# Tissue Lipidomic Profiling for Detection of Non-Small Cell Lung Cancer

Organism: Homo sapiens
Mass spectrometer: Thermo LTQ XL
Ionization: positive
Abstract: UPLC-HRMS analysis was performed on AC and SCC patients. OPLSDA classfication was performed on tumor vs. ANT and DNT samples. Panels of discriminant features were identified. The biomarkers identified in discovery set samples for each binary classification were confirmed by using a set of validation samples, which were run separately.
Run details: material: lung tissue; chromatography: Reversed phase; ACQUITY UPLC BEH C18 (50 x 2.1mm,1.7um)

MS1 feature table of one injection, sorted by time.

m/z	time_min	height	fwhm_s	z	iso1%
723.512	12.27	5.6e5	11	-	-
170.117	12.27	4.5e5	41	-	-
684.504	12.29	6.6e6	37	1	33
313.273	12.29	2.9e6	37	1	23
689.590	12.29	2.3e6	25	1	31
879.693	12.29	8.5e5	30	-	-
366.373	12.29	8.3e5	59	-	-
676.587	12.29	8.3e5	28	-	-
466.499	12.29	5.4e5	6	-	-
128.071	12.29	5.0e5	64	-	-
429.373	12.31	1.9e6	67	-	-
636.592	12.31	7.1e5	28	-	-
577.519	12.33	2.8e6	34	-	-
144.102	12.33	1.5e6	147	-	-
902.699	12.33	1.3e6	28	1	67
415.211	12.33	9.1e5	32	-	-
362.277	12.33	6.9e5	19	-	-
687.574	12.33	5.7e5	14	-	-
647.616	12.33	5.5e5	37	-	-
671.560	12.33	5.1e5	11	-	-
793.673	12.33	4.9e5	39	-	-
339.345	12.35	8.0e6	131	-	-
688.587	12.35	4.1e6	26	-	-
1186.018	12.35	1.3e6	29	-	-
898.665	12.35	7.8e5	23	-	-
777.561	12.35	6.4e5	5	-	-
340.293	12.35	5.9e5	40	-	-
155.107	12.35	5.6e5	101	-	-
817.578	12.35	5.3e5	12	-	-
319.284	12.35	4.6e5	9	-	-
806.605	12.37	5.7e6	28	1	46
633.485	12.37	3.9e6	35	1	41
693.542	12.37	1.9e6	32	1	40
670.535	12.37	1.3e6	30	-	-
398.232	12.37	8.8e5	15	-	-
290.269	12.37	7.7e5	110	-	-
352.321	12.37	6.9e5	55	-	-
686.505	12.37	6.8e5	30	-	-
793.567	12.37	5.8e5	35	-	-
163.098	12.37	5.7e5	80	-	-
684.589	12.39	4.6e5	32	-	-
1117.779	12.41	4.9e5	14	-	-
779.658	12.41	4.8e5	35	-	-
321.315	12.43	9.2e5	77	-	-
808.613	12.43	7.8e5	29	-	-
1134.787	12.45	5.1e6	23	1	69
385.350	12.45	3.9e6	116	1	18
682.634	12.45	1.8e6	25	1	64
796.664	12.45	1.3e6	25	-	-
1188.024	12.45	4.9e5	8	-	-
103.095	12.45	4.7e5	18	-	-
836.616	12.46	1.9e6	28	-	-
118.086	12.46	1.7e6	125	-	-
1156.769	12.46	9.0e5	21	1	63
297.242	12.46	7.9e5	46	-	-
362.326	12.46	6.5e5	40	-	-
1116.777	12.46	6.4e5	19	-	-
195.123	12.46	5.6e5	78	-	-
304.300	12.46	5.2e5	34	-	-
963.717	12.46	5.0e5	20	-	-
134.071	12.46	4.8e5	43	-	-
339.289	12.48	2.5e6	35	-	-
552.571	12.48	1.2e6	22	1	41
356.352	12.48	9.9e5	74	-	-
685.435	12.48	8.0e5	69	-	-
708.511	12.48	6.9e5	36	-	-
795.606	12.48	6.9e5	60	-	-
704.617	12.48	5.4e5	20	-	-
792.670	12.50	8.6e5	53	-	-
797.667	12.50	8.0e5	21	-	-
743.577	12.50	5.7e5	13	-	-
549.543	12.50	5.2e5	18	-	-
148.087	12.50	5.1e5	33	-	-
339.373	12.50	4.5e5	26	-	-
274.274	12.52	2.5e6	129	-	-
171.149	12.52	9.2e5	117	-	-
480.308	12.52	9.0e5	22	-	-
589.555	12.52	8.3e5	21	-	-
822.653	12.52	7.0e5	9	-	-
122.081	12.54	7.0e6	35	-	-
104.071	12.54	6.8e5	74	-	-
462.298	12.54	4.8e5	22	-	-
752.638	12.56	8.7e5	37	-	-
962.713	12.56	8.0e5	20	-	-
186.149	12.56	7.6e5	188	-	-
709.515	12.56	6.7e5	36	-	-
340.348	12.60	1.0e6	61	-	-
429.405	12.60	7.0e5	53	-	-
657.622	12.60	5.7e5	18	-	-
452.322	12.62	5.3e6	158	1	29
828.686	12.62	2.1e6	13	-	-
124.087	12.62	1.4e6	60	-	-
378.334	12.62	7.8e5	57	-	-
136.087	12.62	7.1e5	62	-	-
158.154	12.62	6.0e5	60	-	-
360.362	12.62	6.0e5	84	-	-
849.655	12.62	6.0e5	34	-	-
666.639	12.62	5.7e5	28	-	-
144.081	12.62	5.5e5	46	-	-
832.580	12.62	4.9e5	14	-	-
770.649	12.64	2.6e6	22	-	-
102.128	12.64	2.3e6	143	-	-
792.630	12.64	1.7e6	19	1	41
130.159	12.64	1.6e6	77	-	-
123.055	12.64	7.9e5	67	-	-
989.732	12.64	6.4e5	39	-	-
266.173	12.64	6.2e5	40	-	-
244.191	12.64	5.2e5	25	-	-
125.071	12.64	5.1e5	28	-	-
423.306	12.64	4.6e5	16	-	-
365.105	12.66	6.1e6	48	1	16
1108.772	12.66	4.0e6	23	1	71
228.196	12.66	2.7e6	136	1	17
443.421	12.66	1.3e6	41	1	37
270.315	12.66	1.2e6	76	-	-
656.618	12.66	1.1e6	25	-	-
358.368	12.66	7.8e5	96	-	-
428.385	12.66	6.5e5	27	-	-
162.112	12.66	6.0e5	105	-	-
722.528	12.66	5.4e5	39	-	-
195.123	12.66	4.9e5	16	-	-
250.178	12.66	4.4e5	15	-	-
756.589	12.68	5.3e6	58	1	46
102.092	12.68	4.6e6	57	-	-
391.284	12.68	1.0e6	66	-	-
230.248	12.68	7.4e5	109	-	-
415.389	12.68	7.2e5	28	-	-
715.606	12.68	7.2e5	22	-	-
381.079	12.68	5.5e5	22	-	-
601.518	12.68	5.4e5	20	-	-
845.711	12.68	5.2e5	13	-	-
748.542	12.68	4.9e5	19	-	-
122.081	12.70	7.1e6	12	-	-
832.616	12.70	3.2e6	33	-	-
578.587	12.70	2.6e6	15	1	40
422.303	12.70	1.9e6	39	-	-
694.495	12.70	7.9e5	77	-	-
295.227	12.70	6.3e5	54	-	-
800.651	12.72	7.8e6	15	1	59
771.653	12.72	1.3e6	21	-	-
1130.753	12.72	9.0e5	14	-	-
312.362	12.72	6.3e5	66	-	-
442.400	12.74	2.6e6	107	-	-
603.534	12.74	1.8e6	65	-	-
849.705	12.74	1.2e6	16	-	-
226.180	12.74	1.1e6	115	-	-
172.206	12.74	1.0e6	70	-	-
116.144	12.74	7.7e5	124	-	-
370.355	12.74	6.9e5	33	-	-
795.567	12.74	5.3e5	14	-	-
810.681	12.74	4.7e5	11	-	-
122.126	12.76	1.7e6	150	-	-
162.076	12.76	6.4e5	27	-	-
659.501	12.78	3.2e6	19	1	47
833.617	12.78	1.8e6	30	-	-
707.576	12.78	9.3e5	29	-	-
859.624	12.78	7.7e5	22	-	-
714.603	12.80	1.0e6	21	-	-
261.242	12.80	8.9e5	22	-	-
850.709	12.80	6.9e5	13	-	-
640.624	12.80	6.1e5	23	-	-
839.699	12.80	4.6e5	13	-	-
775.666	12.82	1.8e6	23	1	46
360.150	12.82	7.0e5	77	-	-
330.337	12.82	5.8e5	25	-	-
699.610	12.84	7.0e5	19	-	-
970.716	12.84	5.4e5	8	-	-
802.629	12.85	4.9e5	8	-	-
155.107	12.85	4.8e5	13	-	-
628.601	12.85	4.8e5	12	-	-
706.573	12.87	1.8e6	25	-	-
274.092	12.87	8.7e5	13	-	-
852.642	12.89	3.4e6	21	-	-
337.273	12.91	1.3e6	16	-	-
775.603	12.91	5.5e5	40	-	-
426.319	12.93	1.3e6	19	-	-
872.739	12.93	1.1e6	36	-	-
1177.781	12.93	1.1e6	19	1	61
833.159	12.93	9.6e5	18	2	79
813.049	12.95	1.8e6	36	2	77
640.578	12.95	1.4e6	23	-	-
267.195	12.95	5.4e5	29	-	-
203.669	12.97	1.4e6	42	-	-
642.579	12.97	1.2e6	13	-	-
604.538	12.97	7.3e5	109	-	-
205.086	12.97	4.6e5	19	-	-
851.638	12.99	5.9e6	21	-	-
203.418	12.99	3.3e6	41	-	-
853.644	12.99	1.3e6	19	-	-
795.673	12.99	7.8e5	22	-	-
832.657	12.99	7.4e5	20	-	-
817.696	13.01	6.6e6	30	-	-
813.582	13.01	2.6e6	21	-	-
871.737	13.03	1.6e6	24	-	-
625.632	13.03	7.9e5	41	-	-
108.080	13.03	5.1e5	5	-	-
814.301	13.05	1.3e6	19	-	-
426.821	13.05	9.3e5	18	-	-
814.607	13.07	2.0e6	13	-	-
128.071	13.07	5.3e5	19	-	-
